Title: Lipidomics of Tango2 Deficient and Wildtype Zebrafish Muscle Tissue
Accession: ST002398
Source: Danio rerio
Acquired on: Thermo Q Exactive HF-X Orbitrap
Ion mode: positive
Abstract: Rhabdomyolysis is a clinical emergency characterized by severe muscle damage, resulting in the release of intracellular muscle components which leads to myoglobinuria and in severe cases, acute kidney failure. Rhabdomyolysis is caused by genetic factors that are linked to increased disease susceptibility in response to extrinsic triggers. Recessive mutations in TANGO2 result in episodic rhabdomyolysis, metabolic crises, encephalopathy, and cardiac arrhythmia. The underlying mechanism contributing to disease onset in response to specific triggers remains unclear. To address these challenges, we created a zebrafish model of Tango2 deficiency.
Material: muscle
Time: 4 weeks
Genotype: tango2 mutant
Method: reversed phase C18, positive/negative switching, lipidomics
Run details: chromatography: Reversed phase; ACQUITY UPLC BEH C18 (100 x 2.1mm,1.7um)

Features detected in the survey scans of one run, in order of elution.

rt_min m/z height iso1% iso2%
7.97 869.5332 4.4e6 - -
7.99 218.8366 1.4e7 - -
7.99 1732.0620 1.1e7 97 47
7.99 1562.0786 6.5e6 - -
8.02 1704.1029 8.3e7 114 66
8.02 597.4886 1.8e7 - -
8.02 1643.0930 4.1e6 - -
8.04 874.5369 4.8e7 62 19
8.04 647.4234 2.4e7 54 13
8.04 1680.1066 2.0e7 92 -
8.04 890.5079 1.4e7 59 30
8.04 665.4325 1.4e7 47 -
8.04 1613.0438 6.6e6 - -
8.06 820.5479 2.3e7 62 -
8.06 765.5251 1.9e7 - -
8.06 786.5446 1.5e7 40 -
8.06 854.6265 1.5e7 65 -
8.06 1639.9957 1.3e7 115 75
8.06 858.5645 1.1e7 70 -
8.06 788.5218 1.1e7 46 -
8.06 1129.3178 8.8e6 - -
8.06 1538.0246 6.0e6 131 51
8.06 800.5781 4.9e6 - -
8.08 619.4725 7.0e7 42 13
8.08 681.4276 6.1e7 45 12
8.08 702.5078 1.8e7 45 -
8.08 902.4950 1.7e7 57 -
8.08 625.3650 9.6e6 - -
8.08 594.4489 8.2e6 - -
8.08 782.5665 6.4e6 - -
8.08 782.4726 6.4e6 - -
8.08 783.5762 5.1e6 - -
8.08 856.5141 4.8e6 - -
8.08 268.2633 4.1e6 - -
8.08 681.6498 3.7e6 - -
8.10 242.2843 9.2e6 - -
8.10 774.5646 5.7e6 - -
8.10 810.5642 4.4e6 - -
8.13 898.5972 2.4e7 59 27
8.13 844.5864 1.9e7 51 -
